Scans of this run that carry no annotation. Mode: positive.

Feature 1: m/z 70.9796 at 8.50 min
Mass | I
70.952 | 38
70.979 | 100
71.049 | 64

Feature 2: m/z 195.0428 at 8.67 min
Mass | I
84.959 | 23
116.985 | 51
121.100 | 2
130.965 | 63
132.052 | 2
144.991 | 10
149.011 | 16
150.957 | 6
153.977 | 3
162.992 | 100
163.015 | 18
163.056 | 3
163.976 | 4
166.888 | 3
166.920 | 2
174.975 | 3
176.972 | 8
177.002 | 6
177.031 | 6
177.091 | 4
177.149 | 5
186.120 | 3
195.042 | 16

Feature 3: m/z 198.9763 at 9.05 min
Mass | I
55.019 | 21
85.035 | 4
97.099 | 5
103.013 | 11
110.035 | 21
120.982 | 28
121.002 | 12
125.057 | 21
130.967 | 33
134.940 | 7
134.958 | 22
149.009 | 23
152.946 | 22
152.994 | 22
166.937 | 8
166.956 | 10
166.983 | 100
167.046 | 92
167.109 | 22
167.936 | 8
171.928 | 6
173.943 | 43
176.126 | 7
178.970 | 7
180.949 | 59
180.973 | 70
181.036 | 20
181.072 | 9
181.123 | 15
182.153 | 52
182.181 | 7
182.224 | 4

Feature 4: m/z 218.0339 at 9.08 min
Mass | I
71.048 | 11
71.077 | 1
137.101 | 2
139.012 | 1
185.942 | 5
185.985 | 11
186.003 | 6
187.916 | 3
190.943 | 3
199.960 | 5
200.009 | 6
200.136 | 3
201.112 | 8
201.146 | 4
214.801 | 1
218.034 | 100

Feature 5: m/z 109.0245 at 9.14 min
Mass | I
60.984 | 3
76.999 | 9
79.012 | 17
79.034 | 3
79.053 | 1
80.991 | 8
84.959 | 6
94.003 | 1
101.008 | 17
101.047 | 1
109.024 | 100

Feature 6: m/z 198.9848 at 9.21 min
Mass | I
84.959 | 22
116.985 | 9
120.951 | 15
121.098 | 31
121.126 | 2
154.980 | 9
166.938 | 15
166.957 | 69
166.985 | 100
167.044 | 70
172.988 | 30
174.217 | 3
177.913 | 34
180.032 | 35
180.069 | 4
180.947 | 62
180.971 | 36
181.123 | 51
182.943 | 26
189.958 | 53
198.983 | 99

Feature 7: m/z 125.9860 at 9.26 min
Mass | I
69.982 | 100
70.023 | 5
70.978 | 12
84.959 | 42
93.011 | 15
97.989 | 8
105.993 | 11
108.037 | 22
125.985 | 51

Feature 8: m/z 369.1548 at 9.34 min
Mass | I
57.072 | 5
58.067 | 7
84.078 | 6
86.095 | 13
97.064 | 4
109.026 | 5
110.058 | 4
116.067 | 6
124.003 | 8
136.921 | 8
137.988 | 7
153.091 | 4
186.975 | 6
233.106 | 4
237.132 | 3
238.090 | 5
241.092 | 10
255.044 | 5
274.938 | 3
278.038 | 4
290.959 | 7
306.995 | 8
323.229 | 14
324.206 | 10
324.840 | 4
333.140 | 6
333.176 | 6
333.915 | 3
336.902 | 8
337.183 | 3
338.659 | 4
350.825 | 4
350.909 | 7
351.146 | 13
352.058 | 5
369.153 | 100

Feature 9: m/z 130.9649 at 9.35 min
Mass | I
84.959 | 100
86.975 | 8
98.985 | 6
98.997 | 4
99.042 | 11
107.930 | 5
113.063 | 2
130.966 | 80

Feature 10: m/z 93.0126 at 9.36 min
Mass | I
61.028 | 3
61.039 | 2
62.981 | 1
75.003 | 15
84.966 | 4
93.013 | 100

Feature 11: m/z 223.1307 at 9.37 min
Mass | I
75.028 | 44
83.020 | 35
84.961 | 17
86.951 | 36
86.970 | 5
87.028 | 18
110.991 | 20
114.962 | 29
117.074 | 42
121.086 | 18
128.940 | 31
130.986 | 42
141.064 | 10
143.001 | 28
144.936 | 32
144.975 | 46
145.900 | 6
158.993 | 27
160.973 | 48
163.015 | 44
163.067 | 46
163.121 | 4
167.027 | 29
172.932 | 100
174.977 | 15
175.053 | 36
176.908 | 39
177.913 | 56
177.938 | 10
178.978 | 11
187.022 | 17
190.945 | 49
190.969 | 33
191.116 | 17
204.916 | 24
223.127 | 48

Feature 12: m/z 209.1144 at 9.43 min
Mass | I
55.016 | 8
70.064 | 17
84.960 | 100
86.951 | 15
87.054 | 29
88.979 | 11
93.069 | 26
99.080 | 11
118.054 | 21
121.086 | 34
126.945 | 11
130.965 | 10
132.084 | 22
133.022 | 29
134.042 | 14
145.007 | 31
146.955 | 9
148.919 | 20
155.928 | 33
162.938 | 12
162.972 | 32
164.871 | 35
165.916 | 31
170.937 | 8
172.931 | 14
176.960 | 14
177.041 | 29
178.894 | 25
180.921 | 19
188.903 | 12
189.056 | 12
190.940 | 14
191.044 | 19
194.935 | 18
201.140 | 21
209.115 | 9

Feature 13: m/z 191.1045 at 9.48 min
Mass | I
61.010 | 18
69.036 | 12
73.027 | 10
75.025 | 100
75.057 | 3
83.080 | 8
84.961 | 24
112.988 | 7
114.962 | 19
117.072 | 22
118.935 | 9
119.068 | 7
126.940 | 11
126.966 | 30
126.979 | 12
127.966 | 19
128.993 | 11
130.924 | 12
131.925 | 6
142.981 | 12
145.016 | 13
146.006 | 21
148.957 | 3
154.980 | 16
160.024 | 5
160.932 | 13
162.897 | 5
172.934 | 68
173.057 | 9
173.828 | 2

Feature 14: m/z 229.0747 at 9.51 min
Mass | I
56.965 | 15
56.979 | 3
67.052 | 13
68.981 | 9
84.959 | 43
86.957 | 19
108.046 | 3
111.010 | 8
112.990 | 19
113.018 | 2
116.968 | 8
118.916 | 8
122.977 | 9
127.007 | 8
148.964 | 7
154.999 | 19
155.036 | 30
156.953 | 6
160.912 | 4
162.881 | 2
164.938 | 24
164.967 | 3
165.060 | 13
178.946 | 16
178.973 | 17
182.994 | 7
183.069 | 34
192.929 | 1
195.785 | 3
196.933 | 18
198.944 | 3
201.106 | 5
206.130 | 8
210.934 | 17
211.059 | 5
229.072 | 100

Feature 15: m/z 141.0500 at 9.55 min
Mass | I
59.008 | 4
80.877 | 2
81.066 | 3
84.959 | 6
89.050 | 1
90.975 | 4
95.010 | 5
108.955 | 6
108.971 | 8
109.024 | 65
112.921 | 4
121.046 | 8
122.948 | 7
123.002 | 9
123.129 | 2
141.050 | 100

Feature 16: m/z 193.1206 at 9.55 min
Mass | I
84.959 | 2
114.967 | 4
114.985 | 9
115.007 | 2
118.942 | 2
146.977 | 12
160.936 | 7
160.954 | 17
160.982 | 16
161.022 | 36
161.204 | 1
161.836 | 2
161.957 | 4
162.905 | 2
162.981 | 2
174.952 | 3
174.999 | 4
175.128 | 3
177.048 | 6
177.065 | 10
182.990 | 2
184.044 | 4
193.122 | 100

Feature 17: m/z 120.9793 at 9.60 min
Mass | I
55.053 | 3
55.931 | 3
56.942 | 35
56.964 | 9
59.006 | 15
59.029 | 25
60.953 | 19
60.986 | 34
61.039 | 27
63.000 | 4
65.036 | 10
72.986 | 25
75.003 | 33
84.960 | 100
86.951 | 24
88.952 | 87
88.979 | 13
89.017 | 15
90.996 | 2
93.010 | 15
93.069 | 6
103.011 | 8
103.035 | 21
106.067 | 12

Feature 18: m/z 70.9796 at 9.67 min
Mass | I
63.023 | 4
70.981 | 100

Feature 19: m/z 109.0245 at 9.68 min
Mass | I
76.924 | 3
77.003 | 4
79.013 | 47
84.960 | 21
90.979 | 7
92.965 | 10
92.980 | 6
95.010 | 9
99.008 | 2
101.008 | 14
107.006 | 2
109.024 | 100

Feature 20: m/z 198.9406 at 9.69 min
Mass | I
69.068 | 7
80.055 | 15
84.960 | 100
88.953 | 21
95.008 | 9
104.042 | 7
104.947 | 15
104.958 | 9
105.013 | 10
109.065 | 14
111.081 | 6
114.944 | 16
119.007 | 8
120.952 | 14
120.991 | 10
121.063 | 10
121.097 | 11
134.941 | 10
135.017 | 7
136.988 | 22
137.036 | 16
138.960 | 7
139.066 | 17
141.021 | 7
149.020 | 6
150.965 | 26
153.021 | 8
153.091 | 14
154.918 | 17
154.950 | 6
166.961 | 8
167.051 | 10
180.916 | 9
180.990 | 12
181.007 | 13
181.079 | 8

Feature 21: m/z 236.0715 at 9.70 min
Mass | I
61.039 | 57
83.048 | 24
84.959 | 13
100.989 | 61
104.953 | 18
109.099 | 64
113.058 | 48
119.083 | 21
126.007 | 26
127.972 | 60
139.983 | 100
141.894 | 29
147.061 | 27
148.104 | 39
149.094 | 48
157.982 | 12
164.845 | 79
171.978 | 40
173.860 | 40
174.054 | 40
178.124 | 45
178.916 | 23
185.026 | 16
185.974 | 76
189.946 | 47
189.967 | 55
192.937 | 51
194.882 | 45
199.964 | 14
204.066 | 89
204.134 | 32
208.216 | 15
210.927 | 14
216.940 | 38
217.940 | 30
218.938 | 69

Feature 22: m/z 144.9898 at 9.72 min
Mass | I
54.984 | 3
56.943 | 4
60.938 | 3
67.052 | 4
69.071 | 6
71.049 | 5
71.927 | 5
72.939 | 5
75.027 | 2
81.030 | 4
82.959 | 9
84.886 | 2
84.930 | 4
84.959 | 100
88.930 | 20
99.042 | 3
101.952 | 4
110.957 | 12
112.922 | 3
114.917 | 4

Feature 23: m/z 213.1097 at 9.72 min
Mass | I
104.932 | 2
116.940 | 3
123.119 | 6
123.141 | 1
131.845 | 1
145.003 | 1
149.011 | 1
158.030 | 1
166.940 | 2
169.125 | 3
176.011 | 2
177.028 | 10
180.948 | 16
180.968 | 7
181.025 | 7
186.931 | 4
194.906 | 2
194.960 | 1
195.043 | 11
196.043 | 1
196.973 | 7
213.109 | 100

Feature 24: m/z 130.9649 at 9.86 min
Mass | I
54.938 | 8
84.959 | 100
86.974 | 9
98.933 | 12
112.974 | 2
130.969 | 11

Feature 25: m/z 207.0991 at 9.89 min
Mass | I
59.046 | 47
69.068 | 7
70.981 | 9
81.950 | 13
84.960 | 100
85.009 | 3
90.053 | 21
95.051 | 8
101.059 | 35
109.026 | 16
126.961 | 32
128.947 | 35
129.977 | 24
132.983 | 18
142.936 | 42
142.980 | 27
151.109 | 7
156.969 | 47
157.018 | 3
160.945 | 23
168.989 | 17
174.968 | 15
174.986 | 30
175.214 | 3
184.832 | 11
188.903 | 10
189.965 | 8

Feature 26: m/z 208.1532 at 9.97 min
Mass | I
55.052 | 3
56.964 | 2
57.032 | 4
58.961 | 6
73.064 | 100
76.031 | 4
79.001 | 3
84.958 | 10
87.961 | 2
97.991 | 3
101.059 | 82
102.060 | 4
131.107 | 7
143.994 | 3
146.968 | 4
156.957 | 3
176.962 | 3
186.104 | 3

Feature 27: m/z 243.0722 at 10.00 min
Mass | I
68.982 | 18
81.071 | 10
83.049 | 32
85.027 | 26
85.062 | 30
93.072 | 12
114.930 | 15
130.948 | 9
135.026 | 20
141.066 | 22
148.954 | 28
149.808 | 9
153.039 | 17
153.992 | 27
155.048 | 12
165.035 | 11
166.954 | 12
167.057 | 100
170.107 | 21
178.951 | 26
180.989 | 9
182.951 | 21
183.047 | 28
185.063 | 8
191.018 | 25
192.934 | 34
192.955 | 11
192.990 | 17
194.991 | 14
195.007 | 15
199.081 | 31
206.923 | 24
211.123 | 25
224.910 | 17
226.184 | 17
243.071 | 26

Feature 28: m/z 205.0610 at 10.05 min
Mass | I
56.965 | 7
58.065 | 4
61.009 | 4
62.982 | 3
75.026 | 16
84.962 | 2
90.961 | 2
98.987 | 2
104.991 | 4
112.993 | 3
116.993 | 4
117.070 | 5
122.947 | 5
122.964 | 2
124.965 | 29
130.922 | 7
131.050 | 3
134.973 | 5
138.980 | 2
140.957 | 2
154.975 | 100
156.987 | 3
168.990 | 12
172.938 | 6
172.985 | 12
174.942 | 5
187.022 | 3
188.970 | 6

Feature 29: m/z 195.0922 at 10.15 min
Mass | I
84.957 | 7
116.987 | 10
130.965 | 22
148.986 | 4
149.011 | 10
162.991 | 27
163.061 | 100
163.974 | 3
176.911 | 3
177.029 | 6

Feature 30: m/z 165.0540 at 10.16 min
Mass | I
56.942 | 45
57.017 | 6
58.960 | 3
68.982 | 46
69.983 | 3
73.942 | 3
84.959 | 11
86.953 | 55
88.915 | 2
88.968 | 100
100.932 | 98
101.008 | 61
101.932 | 2
102.944 | 3
103.014 | 10
105.068 | 2
114.987 | 2
117.029 | 9
118.917 | 3
119.009 | 7
120.952 | 7
128.937 | 3
132.900 | 9
132.956 | 8
132.985 | 2
133.023 | 6
134.993 | 2
135.048 | 12
137.093 | 3
147.037 | 4
148.077 | 2
151.043 | 3

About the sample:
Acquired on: 6545 Q-TOF LC/MS
Run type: blank
Data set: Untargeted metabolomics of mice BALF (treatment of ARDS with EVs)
